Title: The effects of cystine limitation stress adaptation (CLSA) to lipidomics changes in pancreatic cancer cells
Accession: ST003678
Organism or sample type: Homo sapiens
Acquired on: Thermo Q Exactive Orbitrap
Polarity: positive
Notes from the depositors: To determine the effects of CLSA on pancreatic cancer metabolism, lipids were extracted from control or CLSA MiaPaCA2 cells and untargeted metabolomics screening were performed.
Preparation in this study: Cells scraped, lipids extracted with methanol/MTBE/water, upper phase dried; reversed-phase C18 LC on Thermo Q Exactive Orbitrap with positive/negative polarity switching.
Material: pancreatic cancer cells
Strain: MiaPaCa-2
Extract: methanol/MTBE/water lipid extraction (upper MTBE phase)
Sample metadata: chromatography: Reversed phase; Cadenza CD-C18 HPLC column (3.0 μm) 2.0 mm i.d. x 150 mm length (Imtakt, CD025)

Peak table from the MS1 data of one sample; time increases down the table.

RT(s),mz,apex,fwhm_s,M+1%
932,331.1861,3.6e5,30,-
932,516.3171,3.4e5,18,-
932,461.3303,3.4e5,59,-
932,291.1632,3.3e5,31,-
934,697.3653,4.6e6,12,38
934,167.1543,1.2e6,271,-
934,209.2012,1.0e6,267,-
934,683.3501,1.0e6,12,-
934,655.3187,9.8e5,12,-
934,669.3343,8.9e5,12,-
934,182.1904,7.8e5,15,-
934,184.2061,5.1e5,73,-
934,306.1548,4.4e5,32,-
934,241.2638,3.9e5,34,-
934,433.2541,3.9e5,18,-
934,197.1172,3.8e5,33,-
934,264.1442,3.8e5,32,-
934,250.1648,3.3e5,24,-
937,166.1227,1.1e6,321,-
937,194.1540,8.7e5,282,-
937,359.2622,3.8e5,46,-
941,728.5224,3.1e6,20,55
941,288.2533,4.3e5,68,-
944,712.5271,1.6e6,12,-
944,874.5443,8.0e5,9,-
944,687.5433,5.5e5,15,-
944,165.0910,3.6e5,56,-
947,478.2647,3.6e5,38,-
947,226.2276,3.5e5,44,-
947,690.5067,3.3e5,25,-
947,289.2202,3.3e5,17,-
950,158.1904,5.5e6,382,-
950,170.1539,3.4e6,422,-
950,212.2120,3.3e5,22,-
950,179.1066,3.3e5,59,-
952,566.3172,4.1e5,22,-
952,227.2117,3.9e5,19,-
952,442.2800,3.7e5,32,-
952,488.2855,3.5e5,78,-
952,271.2266,3.4e5,43,-
952,424.2909,3.4e5,47,-
956,719.5696,7.3e5,26,-
956,169.1699,7.0e5,62,-
956,199.1886,6.2e5,70,-
956,195.1857,4.3e5,107,-
956,800.5797,3.9e5,13,-
956,438.2333,3.5e5,50,-
956,458.2750,3.5e5,44,-
958,248.1856,3.9e5,44,-
958,564.3743,3.7e5,71,-
958,202.1439,3.5e5,12,-
960,223.2169,5.6e5,98,-
960,404.2281,4.0e5,24,-
960,307.1944,3.8e5,29,-
960,321.2103,3.5e5,68,-
960,291.1632,3.3e5,39,-
960,316.2847,3.3e5,54,-
963,850.5436,7.2e5,16,-
963,181.1699,6.8e5,36,-
963,901.5617,6.1e5,28,75
963,700.4910,5.9e5,14,-
963,356.2795,5.0e5,32,-
963,394.2072,3.8e5,41,-
963,142.1590,3.6e5,33,-
963,255.1226,3.3e5,25,-
963,387.2572,3.3e5,44,-
966,702.5067,1.1e6,23,39
966,730.5289,4.7e5,10,-
966,464.2494,3.8e5,22,-
966,437.2579,3.6e5,50,-
966,196.2061,3.5e5,18,-
969,717.5542,1.8e6,13,-
969,826.5350,9.0e5,20,65
969,328.2118,6.6e5,177,-
969,154.1419,4.5e5,19,-
969,381.2311,4.0e5,16,-
969,239.1276,3.6e5,47,-
969,474.2701,3.6e5,28,-
969,241.2274,3.5e5,29,-
973,634.4804,1.6e6,13,-
973,460.4150,6.1e5,13,-
973,592.3694,4.4e5,21,-
973,610.3795,4.2e5,18,-
973,536.3068,3.8e5,45,-
973,406.3167,3.5e5,28,-
973,280.1626,3.2e5,33,-
976,776.5795,3.5e6,16,42
976,170.1903,4.0e5,40,-
976,286.1650,3.5e5,18,-
979,812.5220,5.1e6,12,-
979,766.5377,1.5e6,12,35
979,900.5588,1.3e6,33,-
979,494.3326,5.3e5,50,-
979,421.2989,5.1e5,18,-
979,420.2227,4.2e5,15,-
979,286.2376,4.1e5,8,-
979,413.1785,3.5e5,22,-
979,518.3691,3.5e5,44,-
979,461.2938,3.5e5,21,-
982,484.4513,2.9e6,12,-
